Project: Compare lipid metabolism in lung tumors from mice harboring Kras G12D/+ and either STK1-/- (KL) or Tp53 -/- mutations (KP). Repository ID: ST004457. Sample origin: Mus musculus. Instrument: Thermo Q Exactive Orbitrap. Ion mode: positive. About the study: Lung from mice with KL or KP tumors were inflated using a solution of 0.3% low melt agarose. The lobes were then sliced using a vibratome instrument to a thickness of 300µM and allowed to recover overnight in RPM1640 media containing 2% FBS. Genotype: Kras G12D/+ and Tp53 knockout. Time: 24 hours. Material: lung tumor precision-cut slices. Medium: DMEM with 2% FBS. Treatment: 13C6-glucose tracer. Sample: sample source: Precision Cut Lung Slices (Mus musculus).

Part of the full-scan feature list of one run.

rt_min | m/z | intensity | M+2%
10.09 | 1518.852 | 9.5e5 | 46
10.10 | 657.234 | 4.6e6 | 6
10.10 | 1065.704 | 1.0e6 | 23
10.12 | 580.433 | 2.0e6 | 11
10.15 | 899.709 | 1.1e6 | -
10.15 | 521.456 | 9.8e5 | 9
10.16 | 697.511 | 1.5e6 | 15
10.16 | 694.501 | 1.5e6 | 16
10.16 | 825.694 | 1.0e6 | -
10.18 | 1356.799 | 7.7e5 | 26
10.19 | 749.543 | 3.2e6 | 10
10.19 | 772.548 | 2.2e6 | -
10.20 | 522.472 | 1.7e6 | 6
10.20 | 609.459 | 1.1e6 | -
10.20 | 812.526 | 8.0e5 | -
10.20 | 900.713 | 7.2e5 | -
10.21 | 606.449 | 3.4e6 | 11
10.21 | 1169.715 | 1.2e6 | 25
10.23 | 746.532 | 1.6e6 | -
10.23 | 774.564 | 1.4e6 | -
10.25 | 646.540 | 2.8e6 | 11
10.25 | 651.495 | 2.0e6 | 10
10.25 | 1153.720 | 1.1e6 | 31
10.26 | 1156.738 | 1.1e6 | 23
10.26 | 564.401 | 6.7e5 | -
10.31 | 547.471 | 3.8e6 | 7
10.33 | 895.518 | 1.1e6 | 12
10.33 | 550.481 | 9.4e5 | -
10.33 | 719.485 | 7.6e5 | -
10.33 | 889.498 | 3.5e6 | 16
10.33 | 890.563 | 3.1e6 | 13
10.33 | 873.536 | 1.3e6 | -
10.33 | 736.512 | 1.2e6 | -
10.33 | 800.532 | 9.5e5 | -
10.33 | 796.548 | 9.3e5 | -
10.34 | 867.516 | 4.1e6 | 17
10.34 | 831.495 | 3.1e6 | 12
10.34 | 855.525 | 2.7e6 | 12
10.34 | 536.467 | 2.6e6 | 12
10.34 | 837.515 | 9.7e5 | -
10.35 | 658.502 | 6.9e5 | -
10.36 | 653.485 | 4.4e6 | 23
10.36 | 650.475 | 2.7e6 | 23
10.36 | 843.518 | 1.7e6 | 15
10.36 | 661.512 | 1.3e6 | 74
10.36 | 659.505 | 1.0e6 | -
10.36 | 657.498 | 8.6e5 | -
10.36 | 656.495 | 7.2e5 | -
10.36 | 660.509 | 7.1e5 | -
10.37 | 772.548 | 4.5e6 | 10
10.37 | 825.506 | 3.0e6 | 17
10.37 | 860.543 | 2.6e6 | 17
10.37 | 590.480 | 1.1e6 | -
10.37 | 850.541 | 1.0e6 | 13
10.37 | 831.526 | 9.8e5 | 76
10.37 | 807.496 | 9.7e5 | 23
10.37 | 866.563 | 9.0e5 | -
10.38 | 836.543 | 5.9e6 | 14
10.38 | 752.506 | 4.6e6 | -
10.38 | 580.514 | 1.5e6 | 10
10.38 | 786.574 | 1.4e6 | 14
10.38 | 585.240 | 1.2e6 | -
10.38 | 865.498 | 1.2e6 | -
10.38 | 789.515 | 7.0e5 | -
10.39 | 819.517 | 3.6e6 | 15
10.39 | 783.495 | 2.8e6 | 14
10.39 | 841.498 | 2.6e6 | -
10.39 | 807.526 | 2.0e6 | 13
10.39 | 842.563 | 1.6e6 | 14
10.39 | 825.536 | 8.4e5 | 14
10.39 | 847.518 | 7.0e5 | -
10.40 | 1171.731 | 6.7e5 | -
10.40 | 547.519 | 1.9e6 | 9
10.41 | 992.739 | 9.9e5 | 24
10.41 | 778.508 | 6.7e5 | -
10.42 | 753.508 | 2.7e6 | -
10.43 | 788.543 | 1.2e6 | -
10.43 | 771.517 | 1.1e6 | -
10.43 | 776.580 | 1.1e6 | -
10.43 | 793.499 | 1.1e6 | -
10.43 | 735.495 | 1.1e6 | 14
10.44 | 729.543 | 1.7e6 | -
10.44 | 734.498 | 8.5e5 | -
10.44 | 621.376 | 8.0e5 | -
10.45 | 540.503 | 6.4e6 | 6
10.45 | 934.639 | 3.1e6 | 20
10.45 | 810.527 | 9.7e5 | -
10.45 | 798.564 | 9.6e5 | -
10.45 | 923.779 | 8.1e5 | -
10.46 | 632.464 | 3.4e6 | 18
10.46 | 673.527 | 3.2e6 | 11
10.46 | 635.474 | 2.0e6 | -
10.46 | 637.481 | 1.4e6 | -
10.46 | 621.487 | 1.0e6 | -
10.46 | 639.488 | 7.4e5 | 43
10.46 | 857.517 | 3.6e6 | -
10.46 | 600.497 | 2.2e6 | 8
10.46 | 767.483 | 2.1e6 | -
10.46 | 849.693 | 1.6e6 | -
10.46 | 879.499 | 1.2e6 | -
10.46 | 860.525 | 8.6e5 | -
10.46 | 948.559 | 7.1e5 | -
10.47 | 762.527 | 7.2e6 | 10
10.47 | 874.543 | 5.2e6 | -
10.47 | 748.548 | 4.1e6 | 9
10.47 | 745.501 | 3.9e6 | 8
10.47 | 725.512 | 1.6e6 | 12
10.47 | 877.558 | 1.3e6 | 15
10.47 | 819.499 | 6.8e5 | -
10.48 | 576.497 | 2.4e6 | -
10.48 | 649.407 | 6.9e5 | -
10.49 | 851.522 | 1.2e6 | 23
10.49 | 768.547 | 1.2e6 | -
10.50 | 927.569 | 1.6e6 | -
10.50 | 650.513 | 1.5e6 | -
10.50 | 910.543 | 8.4e5 | -
10.50 | 594.449 | 7.0e5 | -
10.51 | 924.559 | 1.1e6 | 24
10.52 | 638.556 | 8.6e5 | -
10.52 | 881.516 | 6.6e5 | -
10.53 | 903.569 | 2.6e6 | 13
10.53 | 879.569 | 2.0e6 | 14
10.53 | 884.543 | 1.5e6 | -
10.53 | 862.541 | 1.3e6 | -
10.53 | 678.508 | 9.0e5 | -
10.54 | 712.512 | 3.0e6 | 11
10.54 | 876.559 | 2.4e6 | -
10.54 | 695.485 | 1.9e6 | 14
10.54 | 717.467 | 1.4e6 | 10
10.54 | 886.541 | 1.3e6 | -
10.54 | 546.549 | 1.0e6 | -
10.54 | 540.528 | 1.0e6 | -
10.54 | 544.542 | 9.6e5 | -
10.54 | 533.505 | 6.9e5 | -
10.55 | 526.482 | 6.3e6 | 11
10.55 | 536.515 | 1.7e6 | -
10.55 | 534.508 | 1.6e6 | -
10.55 | 538.522 | 1.6e6 | -
10.55 | 718.531 | 1.4e6 | 16
10.55 | 532.502 | 1.1e6 | -
10.55 | 701.506 | 9.0e5 | -
10.55 | 548.555 | 8.7e5 | -
10.55 | 530.495 | 7.6e5 | -
10.55 | 542.535 | 7.5e5 | -
10.55 | 550.562 | 6.6e5 | -
10.56 | 671.503 | 1.7e6 | -
10.56 | 668.633 | 1.1e6 | -
10.57 | 860.543 | 2.9e6 | -
10.57 | 623.385 | 1.6e6 | -
10.58 | 786.527 | 2.3e6 | -
10.58 | 814.543 | 2.1e6 | -
10.58 | 769.500 | 1.3e6 | -
10.58 | 566.454 | 1.3e6 | -
10.58 | 843.516 | 1.2e6 | -
10.58 | 680.522 | 1.1e6 | -
10.58 | 621.376 | 1.0e6 | -
10.58 | 781.532 | 9.2e5 | -
10.58 | 866.563 | 7.8e5 | 24
10.59 | 777.506 | 4.8e6 | -
10.59 | 759.495 | 2.3e6 | 14
10.59 | 720.517 | 1.8e6 | -
10.59 | 817.498 | 1.5e6 | -
10.59 | 723.527 | 9.3e5 | -
10.60 | 836.543 | 2.5e6 | -
10.60 | 783.525 | 1.3e6 | -
10.60 | 795.517 | 3.4e6 | -
10.60 | 809.517 | 2.5e6 | 15
10.60 | 647.503 | 1.9e6 | -
10.60 | 801.536 | 9.8e5 | -
10.60 | 819.517 | 9.1e5 | -
10.60 | 744.594 | 7.7e5 | -
10.60 | 719.569 | 7.6e5 | -
10.60 | 842.563 | 7.4e5 | -
10.60 | 812.526 | 7.0e5 | -
10.60 | 561.487 | 6.9e5 | -
10.61 | 812.543 | 4.7e6 | -
10.61 | 826.543 | 2.0e6 | -
10.61 | 818.563 | 1.5e6 | -
10.61 | 748.607 | 1.4e6 | 92
10.62 | 746.601 | 1.2e6 | -
10.62 | 850.697 | 1.0e6 | -
10.62 | 752.621 | 8.3e5 | 27
10.62 | 829.554 | 7.3e5 | -
10.63 | 793.498 | 3.2e6 | -
10.63 | 700.490 | 3.2e6 | 9
10.63 | 703.500 | 1.8e6 | 13
10.63 | 711.495 | 1.7e6 | 11
10.63 | 747.516 | 1.6e6 | -
10.63 | 729.505 | 1.6e6 | -
10.64 | 794.563 | 1.7e6 | -
10.64 | 777.535 | 8.7e5 | -
10.67 | 908.594 | 1.5e6 | -
10.67 | 687.527 | 1.2e6 | 81
10.67 | 682.510 | 8.1e5 | -
10.67 | 684.517 | 8.0e5 | -
10.67 | 749.503 | 7.2e5 | -
10.67 | 952.574 | 7.0e5 | -
10.67 | 676.490 | 7.2e6 | 15
10.67 | 679.500 | 7.2e6 | 17
10.67 | 743.482 | 2.4e6 | -
